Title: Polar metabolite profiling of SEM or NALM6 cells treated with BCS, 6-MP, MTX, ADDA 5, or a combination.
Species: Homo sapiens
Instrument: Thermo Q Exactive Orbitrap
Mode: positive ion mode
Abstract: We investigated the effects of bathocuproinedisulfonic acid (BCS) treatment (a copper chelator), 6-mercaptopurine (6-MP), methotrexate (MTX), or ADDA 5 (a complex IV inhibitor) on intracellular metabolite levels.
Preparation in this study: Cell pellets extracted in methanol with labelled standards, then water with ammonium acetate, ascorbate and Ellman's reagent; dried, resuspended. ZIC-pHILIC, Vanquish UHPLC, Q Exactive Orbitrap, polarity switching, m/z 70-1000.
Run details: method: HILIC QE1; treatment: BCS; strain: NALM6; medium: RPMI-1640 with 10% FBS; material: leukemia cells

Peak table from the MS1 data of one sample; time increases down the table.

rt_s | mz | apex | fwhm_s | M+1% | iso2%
437 | 124.072 | 1.2e5 | 19 | - | -
437 | 290.240 | 1.1e5 | 10 | - | -
437 | 174.127 | 9.8e4 | 8 | - | -
440 | 124.081 | 8.2e5 | 10 | - | -
440 | 124.123 | 4.1e5 | 16 | - | -
440 | 124.094 | 3.9e5 | 21 | - | -
440 | 402.115 | 3.5e5 | 18 | - | -
440 | 139.074 | 2.2e5 | 16 | - | -
442 | 408.113 | 3.8e5 | 40 | - | -
442 | 78.067 | 3.0e5 | 24 | - | -
442 | 296.066 | 2.8e5 | 13 | - | -
444 | 111.091 | 7.7e5 | 6 | - | -
444 | 251.123 | 7.6e5 | 8 | - | -
444 | 284.106 | 6.4e5 | 13 | - | -
444 | 197.055 | 5.5e5 | 13 | - | -
444 | 721.506 | 5.0e5 | 10 | - | -
444 | 309.128 | 4.4e5 | 16 | - | -
444 | 515.212 | 3.9e5 | 6 | - | -
444 | 293.086 | 3.7e5 | 27 | - | -
444 | 405.113 | 3.2e5 | 43 | - | -
444 | 156.076 | 2.8e5 | 67 | - | -
444 | 255.059 | 2.6e5 | 21 | - | -
444 | 71.073 | 2.1e5 | 10 | - | -
444 | 170.044 | 1.9e5 | 18 | - | -
444 | 364.134 | 1.6e5 | 19 | - | -
444 | 226.083 | 1.6e5 | 10 | - | -
444 | 95.060 | 1.5e5 | 31 | - | -
444 | 158.165 | 1.3e5 | 18 | - | -
445 | 719.057 | 7.2e5 | 16 | - | -
445 | 499.056 | 5.4e5 | 14 | - | -
445 | 389.179 | 4.6e5 | 6 | - | -
445 | 115.050 | 3.8e5 | 14 | - | -
445 | 132.035 | 3.6e5 | 16 | - | -
445 | 450.047 | 3.3e5 | 11 | - | -
445 | 205.191 | 3.0e5 | 47 | - | -
445 | 503.050 | 2.2e5 | 13 | - | -
445 | 237.108 | 1.6e5 | 26 | - | -
445 | 495.062 | 1.3e5 | 10 | - | -
447 | 136.021 | 1.7e5 | 98 | - | -
447 | 199.144 | 8.5e4 | 14 | - | -
448 | 390.059 | 4.1e5 | 21 | - | -
448 | 301.052 | 1.7e5 | 19 | - | -
448 | 294.101 | 1.0e5 | 10 | - | -
450 | 258.128 | 7.7e5 | 18 | - | -
450 | 91.724 | 1.7e5 | 19 | - | -
450 | 126.087 | 1.6e5 | 16 | - | -
452 | 285.046 | 6.1e5 | 14 | - | -
452 | 258.087 | 5.3e5 | 18 | - | -
452 | 199.060 | 4.7e5 | 13 | - | -
452 | 393.049 | 4.7e5 | 14 | - | -
452 | 287.043 | 4.3e5 | 14 | - | -
452 | 432.143 | 3.6e5 | 14 | - | -
452 | 135.095 | 3.4e5 | 8 | - | -
452 | 149.034 | 3.2e5 | 16 | - | -
452 | 98.984 | 3.0e5 | 14 | - | -
452 | 86.096 | 3.0e5 | 19 | - | -
452 | 181.037 | 2.9e5 | 13 | - | -
452 | 143.056 | 2.1e5 | 18 | - | -
452 | 197.044 | 1.9e5 | 23 | - | -
452 | 72.081 | 1.8e5 | 23 | - | -
452 | 358.114 | 1.7e5 | 11 | - | -
452 | 194.117 | 1.7e5 | 69 | - | -
452 | 210.060 | 1.7e5 | 10 | - | -
452 | 144.138 | 1.5e5 | 23 | - | -
452 | 243.049 | 1.5e5 | 11 | - | -
452 | 240.050 | 1.4e5 | 11 | - | -
452 | 365.119 | 1.4e5 | 19 | - | -
452 | 286.055 | 1.4e5 | 13 | - | -
452 | 312.092 | 1.2e5 | 43 | - | -
453 | 305.097 | 8.3e5 | 16 | - | -
453 | 342.044 | 8.0e5 | 8 | - | -
453 | 256.104 | 7.0e5 | 8 | - | -
453 | 314.107 | 6.8e5 | 10 | - | -
453 | 460.203 | 6.5e5 | 29 | - | -
453 | 129.066 | 6.4e5 | 11 | - | -
453 | 448.050 | 6.4e5 | 14 | - | -
453 | 334.124 | 6.3e5 | 11 | - | -
453 | 132.083 | 6.2e5 | 13 | - | -
453 | 141.999 | 6.1e5 | 19 | - | -
453 | 173.055 | 6.0e5 | 16 | - | -
453 | 159.076 | 5.7e5 | 16 | - | -
453 | 391.052 | 5.0e5 | 14 | - | -
453 | 258.218 | 4.9e5 | 6 | - | -
453 | 501.053 | 4.7e5 | 14 | - | -
453 | 707.074 | 4.4e5 | 14 | - | -
453 | 258.061 | 4.2e5 | 19 | - | -
453 | 497.059 | 4.2e5 | 16 | - | -
453 | 283.049 | 4.2e5 | 14 | - | -
453 | 132.116 | 4.0e5 | 18 | - | -
453 | 290.086 | 3.8e5 | 21 | - | -
453 | 307.113 | 3.5e5 | 11 | - | -
453 | 275.076 | 3.3e5 | 21 | - | -
453 | 442.059 | 3.2e5 | 16 | - | -
453 | 261.060 | 3.1e5 | 14 | - | -
453 | 181.049 | 3.0e5 | 10 | - | -
453 | 428.093 | 2.9e5 | 11 | - | -
453 | 271.092 | 2.7e5 | 29 | - | -
453 | 252.107 | 2.6e5 | 19 | - | -
453 | 383.012 | 2.6e5 | 13 | - | -
453 | 393.102 | 2.6e5 | 19 | - | -
